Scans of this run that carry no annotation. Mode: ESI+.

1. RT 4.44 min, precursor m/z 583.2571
- [128.0634]=100
- [261.1029]=95
- [581.3506]=95
- [105.0720]=92
- [581.2954]=90
- [283.1303]=87
- [365.1308]=82
- [523.2026]=80
- [125.0993]=74
- [466.1359]=72
- [527.3661]=69
- [133.0852]=67
- [135.0830]=67
- [146.0913]=67
- [463.1974]=67
- [129.0734]=64
- [385.7286]=64
- [431.7057]=64
- [95.0889]=62
- [116.1107]=62
- [232.1268]=62
- [233.0790]=62

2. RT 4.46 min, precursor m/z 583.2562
- [143.0839]=100
- [365.1329]=93
- [346.2245]=79
- [133.0863]=72
- [581.3615]=72
- [128.0627]=69
- [366.1416]=62
- [158.1120]=57
- [267.1568]=57
- [321.2448]=57
- [490.2619]=57
- [580.3348]=50
- [395.2449]=48
- [116.8532]=47
- [201.1478]=47
- [219.1299]=47
- [109.0661]=45
- [174.0144]=45
- [239.1184]=45
- [262.1590]=45
- [123.0792]=43
- [139.0754]=43

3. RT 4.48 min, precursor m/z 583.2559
- [581.2896]=100
- [181.0578]=87
- [143.0865]=85
- [569.3291]=83
- [91.0607]=78
- [523.2197]=75
- [581.3744]=75
- [245.2023]=72
- [105.0673]=70
- [274.1404]=65
- [314.7950]=65
- [447.1187]=65
- [121.0625]=63
- [146.0909]=63
- [267.1571]=63
- [324.1929]=63
- [476.1749]=63
- [489.2894]=63
- [127.1066]=60
- [160.9852]=60
- [178.9912]=60
- [187.1097]=60

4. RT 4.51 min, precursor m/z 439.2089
- [437.2598]=100
- [321.1595]=62
- [437.2083]=52
- [293.1797]=46
- [131.0486]=39
- [317.0712]=39
- [151.1107]=38
- [376.1434]=38
- [221.1568]=36
- [292.2169]=36
- [350.0312]=36
- [407.2816]=36
- [197.1160]=35
- [334.1594]=35
- [193.1305]=33
- [369.2416]=33
- [423.2609]=33
- [240.0703]=32
- [284.1028]=32
- [289.1794]=32
- [303.1258]=32
- [437.1708]=32

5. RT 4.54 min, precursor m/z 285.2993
- [240.2275]=100
- [113.0574]=74
- [133.1006]=52
- [113.0798]=50
- [183.1006]=45
- [266.1534]=45
- [195.1182]=41
- [270.0799]=41
- [105.0695]=40
- [143.1094]=40
- [167.1073]=40
- [184.0732]=40
- [283.1532]=40
- [137.1337]=38
- [165.1647]=38
- [267.1990]=38
- [121.1063]=36
- [155.1111]=36
- [217.1564]=36
- [267.1437]=36
- [163.0810]=34
- [109.0960]=33

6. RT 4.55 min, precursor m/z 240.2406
- [163.0761]=100
- [105.0340]=58
- [164.0812]=17
- [106.0366]=12
- [200.1340]=8
- [161.0105]=7
- [218.0863]=7
- [223.1632]=7
- [234.1154]=7
- [125.0926]=7
- [158.0845]=7
- [96.9927]=6
- [173.0453]=6
- [189.0322]=6
- [197.0824]=6
- [121.0998]=6
- [123.0837]=6
- [95.0870]=6
- [107.0393]=6
- [166.9866]=6
- [183.1736]=5
- [117.0890]=5

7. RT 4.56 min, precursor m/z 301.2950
- [240.2322]=100
- [241.2348]=15
- [121.0998]=10
- [233.1307]=7
- [151.0715]=6
- [195.0750]=6
- [140.1209]=5
- [197.0099]=5
- [109.1022]=5
- [113.0598]=5
- [234.9864]=5
- [265.1768]=5
- [284.2234]=5
- [110.1056]=5
- [156.0461]=5
- [206.1390]=5
- [221.1922]=5
- [249.1820]=5
- [255.1146]=5
- [261.0849]=5
- [282.2290]=5
- [105.0348]=5

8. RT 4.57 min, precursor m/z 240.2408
- [163.0765]=100
- [105.0330]=48
- [164.0756]=13
- [178.9993]=9
- [165.0855]=8
- [94.0622]=8
- [203.1467]=8
- [129.1232]=7
- [123.0431]=7
- [183.1695]=7
- [196.1624]=7
- [106.0419]=6
- [195.0500]=6
- [207.1337]=6
- [162.9794]=6
- [94.0853]=6
- [110.1014]=6
- [111.1147]=6
- [140.1609]=6
- [181.1231]=6
- [223.1685]=6

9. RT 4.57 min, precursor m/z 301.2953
- [240.2321]=100
- [299.1864]=31
- [121.1041]=25
- [241.2366]=14
- [163.0759]=12
- [161.1216]=11
- [265.1812]=10
- [219.1741]=9
- [105.0715]=9
- [139.1060]=9
- [232.0815]=9
- [122.1023]=8
- [144.9564]=8
- [283.0180]=8
- [120.0953]=8
- [139.0755]=8
- [285.1595]=8
- [255.2512]=8
- [93.0678]=7
- [116.0637]=7
- [137.0918]=7
- [190.9810]=7

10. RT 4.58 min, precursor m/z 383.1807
- [323.1451]=100
- [121.1008]=69
- [324.1478]=56
- [381.2203]=36
- [93.0697]=35
- [211.1653]=35
- [247.0804]=33
- [288.1287]=33
- [185.0701]=32
- [209.1561]=32
- [381.1903]=32
- [360.2456]=29
- [377.1891]=29
- [105.0715]=28
- [149.0693]=28
- [152.1120]=28
- [178.0995]=28
- [195.1083]=28
- [347.2318]=28
- [138.9559]=27
- [261.1946]=27
- [297.1046]=27

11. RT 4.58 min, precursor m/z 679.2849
- [365.1353]=100
- [337.1032]=39
- [366.1369]=21
- [131.0873]=17
- [335.1839]=15
- [676.3804]=15
- [331.1855]=14
- [365.1923]=13
- [468.7629]=13
- [429.7705]=12
- [345.1933]=12
- [444.1154]=12
- [517.3279]=11
- [558.0421]=11
- [560.6708]=11
- [651.0031]=11
- [677.4653]=11
- [197.1467]=11
- [237.1452]=11
- [367.2243]=11
- [427.2173]=11
- [471.1984]=11

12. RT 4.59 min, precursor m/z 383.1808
- [323.1467]=100
- [324.1465]=35
- [177.0969]=28
- [344.6541]=27
- [280.0353]=26
- [210.1148]=24
- [279.1908]=24
- [347.2726]=24
- [143.0904]=23
- [179.1057]=23
- [266.0919]=23
- [299.1576]=23
- [317.0924]=23
- [184.0786]=22
- [301.1663]=22
- [302.1606]=22
- [139.0849]=21
- [168.0288]=21
- [245.1494]=21
- [340.1543]=21
- [176.1166]=20
- [249.0533]=20

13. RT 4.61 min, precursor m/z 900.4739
- [155.0698]=100
- [173.0802]=77
- [433.2063]=48
- [217.1076]=31
- [649.3132]=28
- [865.4072]=26
- [451.2190]=24
- [261.1309]=21
- [883.4208]=20
- [539.2690]=20
- [111.0459]=19
- [323.1670]=17
- [867.4113]=16
- [389.1827]=16
- [866.4170]=14
- [689.2725]=14
- [777.3408]=13
- [796.0410]=13
- [777.3780]=13
- [385.1418]=12
- [627.6160]=12
- [693.3301]=12

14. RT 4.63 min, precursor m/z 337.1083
- [337.1049]=100
- [335.2184]=30
- [211.1018]=4
- [91.0532]=4
- [295.0929]=4
- [143.0976]=4
- [242.1143]=4
- [203.0363]=4
- [103.0534]=3
- [167.1049]=3
- [276.2254]=3
- [292.0811]=3
- [313.1007]=3
- [329.1660]=3
- [210.0400]=3
- [226.9936]=3
- [177.1023]=3
- [181.1285]=3
- [230.9803]=3
- [235.0993]=3
- [289.1592]=3
- [303.1674]=3

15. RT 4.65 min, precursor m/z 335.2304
- [150.0625]=100
- [149.0584]=92
- [105.0301]=67
- [333.1712]=67
- [333.2027]=59
- [326.1605]=44
- [123.0815]=42
- [135.1039]=41
- [211.0861]=41
- [230.1469]=41
- [146.0886]=39
- [206.1105]=39
- [295.1372]=39
- [107.0743]=38
- [319.2880]=38
- [117.0662]=36
- [226.1196]=36
- [231.0860]=36
- [220.1762]=35
- [264.1138]=35
- [315.2257]=33
- [270.9500]=32

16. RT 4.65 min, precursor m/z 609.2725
- [147.1190]=100
- [269.2433]=100
- [295.1896]=88
- [337.0998]=88
- [261.1062]=83
- [607.3374]=78
- [607.4139]=76
- [288.2672]=71
- [607.2951]=71
- [129.0689]=66
- [295.1573]=63
- [151.1009]=61
- [233.2340]=61
- [606.6826]=61
- [143.0822]=59
- [163.0723]=59
- [199.1648]=59
- [230.1499]=59
- [318.1662]=59
- [389.2202]=59
- [499.1960]=59
- [117.0725]=56

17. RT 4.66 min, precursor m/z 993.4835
- [689.2957]=100
- [690.3096]=75
- [760.3239]=74
- [156.0716]=57
- [990.5073]=54
- [105.0695]=53
- [217.1066]=49
- [989.4952]=47
- [477.2343]=46
- [482.6969]=46
- [144.0887]=43
- [446.9675]=43
- [467.2057]=41
- [720.5466]=41
- [759.3207]=41
- [619.3713]=40
- [700.2283]=40
- [722.9451]=40
- [905.3842]=40
- [143.0832]=38
- [175.0810]=37
- [199.1170]=37

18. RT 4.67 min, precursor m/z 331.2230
- [149.0603]=100
- [171.1010]=70
- [189.1115]=48
- [105.0342]=35
- [190.1172]=16
- [125.0948]=15
- [150.0676]=13
- [277.2196]=12
- [313.2058]=9
- [106.0357]=8
- [259.1644]=8
- [261.1106]=8
- [135.0784]=8
- [249.0439]=8
- [271.1037]=8
- [295.1935]=8
- [310.1940]=8
- [195.1016]=7
- [253.0164]=7
- [263.0774]=7
- [173.1055]=7
- [207.0621]=7

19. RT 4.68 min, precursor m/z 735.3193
- [543.2474]=100
- [691.3044]=73
- [421.0964]=50
- [715.3173]=45
- [733.3803]=45
- [385.1432]=44
- [167.0765]=43
- [544.2360]=42
- [219.1035]=40
- [732.3389]=38
- [213.0940]=37
- [440.6883]=37
- [193.0861]=36
- [365.1294]=36
- [692.3065]=36
- [688.8781]=35
- [105.0613]=33
- [157.0712]=33
- [349.6629]=33
- [499.9558]=33
- [341.1819]=32
- [482.0375]=32

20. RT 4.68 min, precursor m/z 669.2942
- [169.1012]=100
- [141.0687]=67
- [610.2579]=45
- [667.2529]=44
- [353.1908]=43
- [227.1480]=42
- [667.3640]=42
- [609.2509]=40
- [149.0984]=39
- [651.3766]=39
- [128.0624]=35
- [397.2400]=35
- [455.7456]=30
- [643.7028]=30
- [163.0810]=29
- [234.1550]=29
- [261.1106]=29
- [528.2480]=29
- [93.0716]=28
- [334.1702]=28
- [367.2040]=28
- [415.7439]=28

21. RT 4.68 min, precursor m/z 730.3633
- [713.3141]=100
- [155.0687]=64
- [714.3126]=48
- [111.0456]=27
- [433.2038]=24
- [219.0744]=20
- [497.2042]=20
- [337.1082]=19
- [223.1513]=18
- [281.1115]=16
- [490.2313]=15
- [173.0778]=15
- [95.0851]=14
- [108.0807]=14
- [137.0569]=14
- [468.7112]=14
- [459.7573]=14
- [99.0440]=13
- [186.1021]=13
- [441.9247]=13
- [262.1366]=13
- [288.1725]=13

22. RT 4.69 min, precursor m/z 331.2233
- [149.0592]=100
- [105.0320]=45
- [150.0604]=18
- [97.0632]=15
- [189.1077]=14
- [97.1024]=14
- [125.0904]=14
- [181.0936]=12
- [329.1585]=12
- [279.1939]=11
- [157.0313]=10
- [312.2215]=10
- [231.0980]=9
- [111.0842]=9
- [223.0830]=9
- [108.0539]=8
- [127.1089]=8
- [251.1980]=8
- [135.1200]=8
- [151.1131]=8
- [161.0988]=8
- [275.1945]=8

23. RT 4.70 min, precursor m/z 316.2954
- [280.2634]=100
- [149.0597]=53
- [281.2668]=25
- [105.0328]=14
- [250.2541]=13
- [150.0614]=8
- [298.2748]=6
- [183.1006]=6
- [263.2364]=5
- [197.1942]=5
- [279.1980]=5
- [251.2607]=5
- [262.2550]=5
- [278.2500]=4
- [107.0455]=4
- [139.1146]=4
- [282.2667]=4
- [111.9577]=3
- [269.1429]=3
- [275.1390]=3
- [91.0532]=3
- [257.1927]=3

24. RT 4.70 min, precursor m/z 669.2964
- [141.0683]=100
- [170.1049]=100
- [155.0831]=88
- [129.0665]=80
- [288.2802]=78
- [369.1808]=78
- [158.1105]=76
- [309.1465]=69
- [121.0647]=65
- [105.0688]=63
- [654.9916]=57
- [137.0638]=55
- [161.1018]=55
- [527.2411]=55
- [125.0571]=53
- [125.0949]=53
- [217.0656]=53
- [361.9723]=53
- [209.1334]=51
- [375.1490]=51
- [429.1843]=51
- [134.0865]=49

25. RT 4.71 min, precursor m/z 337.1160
- [335.2162]=100
- [335.1884]=77
- [317.2112]=58
- [283.1183]=38
- [301.1763]=38
- [197.0126]=36
- [294.2223]=36
- [137.1011]=35
- [245.0934]=35
- [291.1844]=35
- [156.0859]=33
- [229.0830]=33
- [282.1021]=33
- [333.1459]=33
- [105.0287]=32
- [168.0571]=32
- [192.0954]=32
- [204.0688]=32
- [223.1750]=32
- [235.1357]=32
- [155.0814]=30
- [282.1388]=30

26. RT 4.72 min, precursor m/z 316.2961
- [280.2627]=100
- [149.0602]=46
- [281.2655]=25
- [250.2515]=21
- [105.0350]=16
- [298.2668]=12
- [150.0646]=9
- [197.1898]=9
- [278.2453]=7
- [282.2647]=7
- [263.2356]=6
- [214.2173]=6
- [279.2584]=6
- [123.0660]=5
- [251.2547]=5
- [107.0702]=5
- [179.1422]=4
- [299.1827]=4
- [268.0708]=4
- [314.1498]=4
- [109.0254]=4
- [121.1019]=4

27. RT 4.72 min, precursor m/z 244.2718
- [242.1786]=100
- [164.8633]=72
- [216.1058]=69
- [227.1882]=67
- [169.1053]=64
- [123.0175]=61
- [188.0820]=61
- [117.0683]=58
- [139.0075]=58
- [210.0024]=58
- [210.8793]=56
- [167.1459]=53
- [171.0658]=53
- [145.0881]=47
- [173.1044]=47

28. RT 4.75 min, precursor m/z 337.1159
- [335.2147]=100
- [211.0950]=78
- [335.1738]=49
- [195.0805]=46
- [276.1260]=45
- [201.1620]=43
- [157.0866]=40
- [177.0889]=38
- [192.1340]=38
- [220.1141]=37
- [247.7965]=37
- [318.1732]=37
- [319.6717]=37
- [334.3192]=37
- [154.0432]=35
- [231.1312]=34
- [309.0429]=34
- [149.0571]=32
- [191.0688]=32
- [221.1124]=32
- [270.1584]=32
- [277.1777]=32

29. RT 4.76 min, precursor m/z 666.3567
- [649.3060]=100
- [155.0707]=65
- [650.3100]=45
- [111.0444]=15
- [173.0810]=12
- [217.1060]=11
- [156.0724]=8
- [651.3093]=7
- [344.1279]=6
- [113.0577]=5
- [605.2896]=4
- [127.0749]=3
- [652.3260]=3
- [174.0846]=3
- [112.0486]=3
- [199.1025]=3
- [105.0709]=2
- [157.0849]=2
- [179.1073]=2
- [141.0687]=2
- [273.0641]=2
- [645.3461]=2

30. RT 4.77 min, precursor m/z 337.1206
- [314.1265]=100
- [315.1267]=64
- [115.0548]=58
- [288.2265]=48
- [335.2253]=48
- [93.0735]=45
- [148.9358]=37
- [164.0651]=37
- [210.0398]=37
- [303.1862]=37
- [335.1872]=37
- [217.1594]=34
- [189.1005]=33
- [195.9591]=33
- [286.1643]=33
- [317.2411]=33
- [144.0600]=31
- [177.0598]=31
- [205.1154]=31
- [304.1616]=31
- [119.0864]=30
- [133.0616]=30

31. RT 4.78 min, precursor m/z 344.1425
- [163.0750]=100
- [251.0792]=66
- [155.0690]=60
- [273.0638]=28
- [105.0324]=27
- [163.0280]=21
- [145.0187]=20
- [255.0513]=17
- [156.0739]=11
- [291.0728]=11
- [127.0730]=10
- [164.0769]=10
- [217.1048]=10
- [181.0605]=9
- [253.0882]=8
- [207.0549]=8
- [309.2092]=8
- [259.0688]=7
- [261.1230]=7
- [173.0846]=6
- [252.0809]=6
- [256.0546]=6

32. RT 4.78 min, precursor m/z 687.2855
- [344.1311]=100
- [105.0715]=93
- [327.1990]=73
- [331.1457]=71
- [475.6806]=66
- [546.8258]=66
- [123.0837]=63
- [239.9625]=61
- [396.6735]=61
- [399.7566]=61
- [515.9901]=61
- [547.5793]=61
- [125.0637]=59
- [221.1266]=59
- [238.1394]=59
- [307.1234]=59
- [399.6850]=59
- [439.2161]=59
- [135.0807]=56
- [151.1107]=56
- [159.0962]=56
- [159.1188]=56

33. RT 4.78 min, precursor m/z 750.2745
- [251.0797]=100
- [273.0627]=71
- [255.0485]=40
- [291.0788]=24
- [359.1406]=20
- [252.0749]=18
- [317.0904]=18
- [361.1221]=18
- [461.0757]=18
- [314.0664]=17
- [343.0944]=16
- [216.1263]=14
- [471.1577]=14
- [163.0362]=14
- [185.1702]=14
- [403.7380]=14
- [646.3996]=14
- [602.6438]=13
- [433.2194]=13
- [679.3989]=13
- [109.1002]=12
- [431.2434]=12

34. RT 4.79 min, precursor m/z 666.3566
- [649.3071]=100
- [155.0705]=70
- [650.3105]=43
- [111.0440]=21
- [173.0811]=16
- [344.1289]=13
- [156.0731]=10
- [217.1073]=10
- [651.3110]=6
- [113.0591]=5
- [127.0746]=5
- [101.0600]=4
- [174.0858]=3
- [147.0800]=3
- [137.0588]=3
- [389.1790]=2
- [199.0986]=2
- [261.1360]=2
- [345.1325]=2
- [176.0796]=2
- [605.2721]=2

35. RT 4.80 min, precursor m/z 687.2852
- [452.2419]=100
- [264.1460]=88
- [314.7563]=85
- [408.2291]=85
- [684.3420]=82
- [330.2706]=79
- [109.0649]=76
- [390.1778]=76
- [685.2567]=76
- [163.0683]=74
- [386.8817]=74
- [586.2195]=74
- [593.3566]=74
- [153.0745]=71
- [282.1455]=71
- [307.1478]=71
- [366.6670]=71
- [183.1464]=68
- [215.0519]=68
- [233.1854]=68
- [333.1641]=68
- [362.1841]=68

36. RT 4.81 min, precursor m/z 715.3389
- [713.3760]=100
- [712.3885]=71
- [681.4053]=59
- [365.1292]=57
- [147.1117]=56
- [288.2977]=56
- [694.3378]=51
- [265.0726]=49
- [419.4861]=49
- [155.0745]=46
- [524.3704]=46
- [553.6398]=46
- [466.2733]=44
- [695.3348]=44
- [306.1657]=43
- [443.3678]=43
- [541.2231]=43
- [565.3318]=43
- [713.4437]=43
- [368.1227]=41
- [438.6618]=41
- [105.0694]=40

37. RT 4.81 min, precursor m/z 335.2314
- [150.0621]=100
- [106.0377]=74
- [288.2250]=61
- [139.0449]=48
- [316.2713]=46
- [94.0756]=44
- [161.0962]=44
- [177.0836]=44
- [239.1714]=44
- [250.2628]=44
- [333.2077]=44
- [103.0734]=43
- [151.0739]=43
- [196.1372]=43
- [249.0438]=41
- [280.1417]=41
- [295.2189]=41
- [301.2072]=41
- [317.2451]=41
- [109.0690]=39
- [127.1155]=39
- [250.1307]=39

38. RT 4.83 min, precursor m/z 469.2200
- [261.1059]=100
- [233.0790]=38
- [409.1856]=38
- [467.1900]=38
- [424.1497]=36
- [169.1001]=34
- [145.1024]=33
- [449.7925]=33
- [119.0863]=31
- [322.1292]=31
- [370.1130]=31
- [136.0831]=30
- [249.1505]=30
- [310.1098]=30
- [465.5222]=30
- [107.0887]=29
- [115.0483]=29
- [129.0666]=29
- [137.0987]=29
- [147.1181]=29
- [243.1236]=29
- [411.2677]=29

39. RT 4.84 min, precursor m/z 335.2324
- [333.2000]=100
- [149.0580]=82
- [333.1603]=34
- [295.0925]=28
- [121.1041]=26
- [146.1005]=24
- [316.2826]=24
- [144.0838]=23
- [150.0694]=23
- [151.0690]=23
- [158.0745]=23
- [283.2319]=23
- [121.0625]=22
- [135.0783]=22
- [137.0568]=22
- [251.1600]=22
- [313.1003]=22
- [106.0375]=21
- [196.0982]=21
- [237.0757]=21
- [273.1470]=21
- [293.1454]=21

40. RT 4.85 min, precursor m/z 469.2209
- [409.1790]=100
- [105.0715]=54
- [261.1092]=48
- [410.1870]=27
- [172.0789]=24
- [119.0854]=22
- [134.0957]=22
- [155.1037]=21
- [219.1299]=21
- [349.1659]=19
- [120.0888]=18
- [147.1193]=18
- [259.0903]=18
- [304.1512]=18
- [111.0465]=17
- [185.1322]=17
- [207.1364]=17
- [318.1696]=17
- [332.7106]=17
- [379.2463]=17
- [453.3306]=17
- [98.0590]=17

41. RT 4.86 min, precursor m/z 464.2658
- [147.1168]=100
- [387.2018]=67
- [105.0698]=45
- [327.1801]=29
- [119.0841]=24
- [388.2085]=18
- [207.1336]=18
- [148.1200]=16
- [267.1599]=14
- [117.0695]=13
- [145.1025]=13
- [225.1458]=10
- [342.1742]=10
- [311.1508]=8
- [239.1592]=8
- [185.1187]=8
- [252.2295]=8
- [457.2113]=8
- [310.1205]=7
- [359.1707]=7
- [251.1286]=7
- [285.1711]=7

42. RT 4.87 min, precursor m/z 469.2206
- [409.1793]=100
- [261.1082]=59
- [119.0839]=37
- [163.0723]=34
- [467.2255]=31
- [233.0768]=29
- [389.2123]=29
- [147.1161]=28
- [277.1844]=27
- [248.0972]=26
- [141.1183]=24
- [145.1001]=24
- [243.1424]=24
- [305.1474]=23
- [263.0775]=22
- [139.1060]=21
- [269.0092]=21
- [301.1764]=21
- [324.0667]=21
- [436.2694]=21
- [457.7132]=21
- [372.2355]=20

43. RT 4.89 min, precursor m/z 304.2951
- [256.2640]=100
- [286.2753]=47
- [238.0504]=37
- [114.0694]=33
- [286.2988]=33
- [95.0831]=32
- [149.1275]=32
- [171.0995]=32
- [207.1394]=32
- [228.0912]=32
- [106.0849]=30
- [122.0842]=30
- [221.2247]=30
- [225.0414]=30
- [263.1322]=30
- [287.1641]=30
- [129.0689]=29
- [288.1624]=28
- [167.1073]=27
- [169.0872]=27
- [199.1440]=27
- [123.1124]=25

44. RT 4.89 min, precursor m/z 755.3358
- [253.1526]=100
- [195.1155]=96
- [752.3695]=90
- [147.0756]=62
- [129.0712]=61
- [256.1573]=57
- [105.0686]=54
- [455.2020]=53
- [533.7921]=44
- [395.1947]=43
- [566.0083]=43
- [521.3198]=42
- [574.8937]=42
- [131.0854]=40
- [491.7645]=40
- [220.1259]=38
- [317.1915]=38
- [576.3488]=38
- [753.3619]=38
- [117.0697]=36
- [133.1029]=36
- [211.1072]=36

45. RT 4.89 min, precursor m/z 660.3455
- [149.0600]=100
- [433.2065]=88
- [155.0706]=51
- [427.1969]=46
- [211.0974]=46
- [261.1318]=39
- [365.1572]=39
- [434.2075]=36
- [105.0333]=30
- [111.0441]=30
- [217.1071]=26
- [643.2943]=26
- [581.2554]=25
- [477.2387]=20
- [478.2302]=18
- [321.1259]=16
- [199.0918]=14
- [644.2963]=13
- [366.1588]=12
- [173.0811]=11
- [337.0985]=11
- [367.1697]=11

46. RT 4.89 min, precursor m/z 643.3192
- [433.2064]=100
- [149.0589]=97
- [211.0951]=60
- [155.0685]=44
- [105.0339]=40
- [365.1582]=35
- [434.2146]=32
- [261.1322]=30
- [581.2533]=17
- [173.0841]=15
- [150.0634]=15
- [217.1082]=15
- [427.1931]=13
- [218.1099]=12
- [537.2379]=12
- [366.1599]=11
- [113.0613]=11
- [425.2481]=11
- [112.0453]=11
- [106.0366]=10
- [478.2382]=10
- [341.1194]=9

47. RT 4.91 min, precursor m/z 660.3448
- [433.2068]=100
- [149.0593]=77
- [155.0701]=66
- [211.0948]=52
- [111.0452]=46
- [261.1335]=42
- [643.2985]=40
- [644.2988]=28
- [427.1932]=27
- [434.2079]=27
- [105.0316]=24
- [365.1580]=24
- [217.1078]=20
- [581.2587]=20
- [477.2391]=16
- [321.1328]=15
- [339.1446]=15
- [262.1383]=14
- [106.0390]=14
- [173.0814]=13
- [429.1977]=12
- [478.2362]=12

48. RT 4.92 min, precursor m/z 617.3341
- [337.1012]=100
- [303.1178]=42
- [318.1839]=42
- [615.3451]=37
- [615.3113]=36
- [383.1674]=35
- [417.1926]=27
- [581.2762]=27
- [497.2830]=26
- [219.0653]=25
- [480.2494]=25
- [179.1057]=25
- [210.1004]=25
- [366.1326]=25
- [197.0183]=24
- [217.1056]=24
- [262.1097]=24
- [313.1895]=24
- [448.2718]=24
- [563.3508]=24
- [109.0649]=23
- [160.0912]=23

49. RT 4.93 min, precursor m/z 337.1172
- [335.2206]=100
- [163.0745]=48
- [233.1004]=48
- [253.0766]=47
- [285.1427]=43
- [249.1193]=42
- [271.1999]=42
- [147.0749]=40
- [176.0665]=40
- [261.1424]=40
- [209.1533]=38
- [313.0935]=37
- [231.2130]=35
- [255.0892]=35
- [259.1706]=35
- [289.1624]=35
- [104.0509]=33
- [128.0634]=33
- [132.9722]=33
- [192.0955]=33
- [320.2195]=33
- [133.0983]=32

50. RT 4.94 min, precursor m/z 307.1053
- [161.0977]=100
- [115.0761]=81
- [273.1854]=79
- [305.1702]=79
- [291.1940]=77
- [181.1231]=72
- [232.0694]=67
- [139.0778]=63
- [163.1242]=63
- [135.0114]=60
- [252.0086]=60
- [271.7000]=60
- [208.1078]=58
- [236.1247]=58
- [289.1813]=58
- [139.1107]=56
- [179.1323]=56
- [194.1347]=56
- [299.0889]=56
- [149.0620]=54
- [163.1470]=54
- [177.0916]=54

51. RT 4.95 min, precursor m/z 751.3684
- [253.1581]=100
- [695.2863]=93
- [313.1789]=58
- [575.2507]=58
- [635.2618]=52
- [195.1164]=46
- [437.1953]=46
- [613.2831]=38
- [748.3936]=26
- [209.1331]=24
- [673.3016]=24
- [696.2972]=22
- [438.1951]=22
- [374.2088]=21
- [403.1709]=21
- [227.1320]=19
- [493.2401]=19
- [492.1660]=18
- [195.0997]=17
- [439.1922]=17
- [720.6964]=17
- [749.7170]=17

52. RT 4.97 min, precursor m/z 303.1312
- [149.0602]=100
- [256.2669]=83
- [107.0723]=74
- [195.0944]=71
- [199.0946]=71
- [268.1587]=71
- [198.0803]=66
- [95.0870]=63
- [148.0925]=63
- [159.0485]=63
- [163.0705]=63
- [175.0758]=63
- [194.1097]=63
- [261.9081]=63
- [121.1041]=60
- [126.0619]=60
- [249.1789]=60
- [113.0566]=57
- [244.0641]=57
- [259.2216]=57
- [264.1655]=57
- [188.0930]=54

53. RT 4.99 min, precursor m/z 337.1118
- [335.2123]=100
- [205.1040]=34
- [213.0621]=32
- [217.1418]=32
- [222.0760]=32
- [295.1918]=30
- [133.0960]=29
- [239.1254]=29
- [318.2194]=29
- [335.1560]=29
- [91.0532]=28
- [163.0277]=28
- [199.0076]=28
- [319.0570]=28
- [289.7443]=26
- [301.2212]=26
- [309.1618]=24
- [147.1166]=23
- [163.0743]=23
- [163.1038]=23
- [200.1059]=23
- [261.1653]=23

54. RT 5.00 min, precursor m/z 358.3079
- [163.0749]=100
- [105.0326]=47
- [164.0777]=15
- [299.2194]=13
- [341.1946]=9
- [197.1216]=7
- [202.1306]=7
- [165.1213]=7
- [303.1985]=7
- [214.1461]=6
- [321.2130]=6
- [251.1678]=6
- [340.2974]=6
- [279.1643]=6
- [320.2551]=6
- [175.0368]=6
- [325.1916]=6
- [113.0946]=5
- [115.0058]=5
- [306.0407]=5
- [132.1023]=5
- [216.0416]=5

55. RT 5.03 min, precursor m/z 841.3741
- [481.2218]=100
- [205.1013]=70
- [541.2361]=66
- [837.3871]=64
- [261.1590]=62
- [195.1098]=57
- [221.1341]=57
- [839.3280]=56
- [129.0683]=54
- [224.1101]=49
- [352.8755]=49
- [498.0507]=48
- [537.3589]=48
- [374.1948]=46
- [432.9217]=46
- [434.8435]=46
- [601.3465]=46
- [97.0653]=44
- [404.2138]=44
- [700.3341]=44
- [761.3370]=44
- [135.0808]=43

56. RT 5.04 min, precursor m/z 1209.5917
- [155.0674]=100
- [989.5468]=96
- [157.1037]=92
- [192.1011]=92
- [521.3339]=92
- [1205.5819]=92
- [96.0493]=89
- [280.1553]=89
- [458.7478]=85
- [521.2385]=85
- [530.6870]=85
- [544.2440]=85
- [1030.3403]=85
- [129.0781]=81
- [199.1060]=81
- [217.1156]=81
- [340.0445]=81
- [394.9569]=81
- [422.2441]=81
- [463.2861]=81
- [498.2193]=81
- [1158.2599]=81

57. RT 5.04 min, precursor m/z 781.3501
- [279.1702]=100
- [457.2627]=95
- [433.7703]=80
- [601.2538]=77
- [133.1053]=75
- [640.8209]=72
- [481.2155]=70
- [207.0995]=68
- [250.0775]=68
- [105.0696]=65
- [267.1440]=65
- [97.0711]=63
- [167.0843]=63
- [171.1369]=63
- [437.2018]=63
- [281.0813]=60
- [429.2392]=60
- [521.5336]=60
- [599.8213]=60
- [349.1465]=57
- [353.1595]=57
- [353.1931]=57

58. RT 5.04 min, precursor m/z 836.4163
- [699.3195]=100
- [459.2443]=66
- [117.0706]=63
- [95.0483]=60
- [639.3049]=48
- [123.0794]=46
- [519.2622]=46
- [197.0983]=45
- [221.1343]=45
- [700.3255]=45
- [157.0987]=44
- [131.0838]=43
- [317.1280]=43
- [279.1703]=42
- [582.9652]=42
- [760.3439]=42
- [399.2141]=40
- [507.3010]=40
- [215.1395]=36
- [732.0523]=35
- [407.9081]=34
- [421.2062]=34

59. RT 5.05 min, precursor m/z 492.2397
- [149.0596]=100
- [117.0910]=58
- [193.0850]=49
- [341.0996]=41
- [105.0332]=31
- [399.1372]=13
- [265.1073]=13
- [163.0725]=11
- [150.0613]=9
- [211.0955]=7
- [149.0238]=7
- [275.1952]=7
- [194.0879]=6
- [342.1037]=6
- [212.0920]=6
- [155.1074]=5
- [118.0941]=4
- [182.0985]=4
- [215.0753]=4
- [266.1085]=4
- [339.1576]=4
- [129.0984]=4

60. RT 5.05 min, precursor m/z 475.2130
- [149.0593]=100
- [105.0325]=43
- [193.0835]=36
- [150.0622]=21
- [117.0897]=19
- [173.1316]=16
- [164.0779]=15
- [261.1118]=14
- [131.0827]=13
- [149.0215]=12
- [207.0643]=12
- [163.0790]=11
- [341.1013]=11
- [262.1126]=8
- [356.6693]=8
- [103.0493]=8
- [364.3027]=8
- [104.9452]=7
- [226.1495]=7
- [285.0689]=7
- [313.2108]=7
- [233.0812]=7

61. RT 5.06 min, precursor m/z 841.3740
- [279.1729]=100
- [481.2244]=96
- [129.0758]=91
- [421.2014]=91
- [661.2881]=89
- [131.0853]=81
- [157.0961]=79
- [782.3282]=79
- [147.0756]=70
- [195.1224]=68
- [261.1653]=68
- [155.0871]=66
- [325.2158]=66
- [221.1295]=64
- [173.0936]=62
- [475.2601]=62
- [112.0693]=57
- [185.1350]=57
- [280.1836]=57
- [632.8024]=57
- [95.0521]=55
- [236.1653]=55

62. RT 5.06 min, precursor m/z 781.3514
- [157.1024]=100
- [107.0826]=93
- [227.1403]=90
- [149.0936]=88
- [179.0711]=71
- [334.1267]=71
- [436.2252]=67
- [778.4870]=64
- [145.0858]=62
- [205.0955]=62
- [156.0934]=60
- [267.0821]=60
- [545.2230]=60
- [731.9390]=60
- [208.0046]=57
- [256.1193]=57
- [608.1086]=57
- [103.0554]=55
- [115.0569]=55
- [129.0710]=55
- [221.1405]=55
- [265.1521]=55

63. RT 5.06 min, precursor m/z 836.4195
- [221.1299]=100
- [699.3202]=96
- [143.0833]=67
- [759.3393]=59
- [279.1729]=56
- [700.3196]=50
- [193.1049]=46
- [519.2595]=46
- [169.0996]=45
- [219.1264]=41
- [196.1208]=40
- [238.1702]=38
- [639.3007]=37
- [180.1050]=36
- [459.2327]=36
- [601.2682]=34
- [117.0704]=33
- [123.0784]=32
- [513.4819]=32
- [575.0848]=32
- [161.1028]=31
- [167.0843]=31

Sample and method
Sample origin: Homo sapiens
Instrument: maXis
Material: skin swab
Title: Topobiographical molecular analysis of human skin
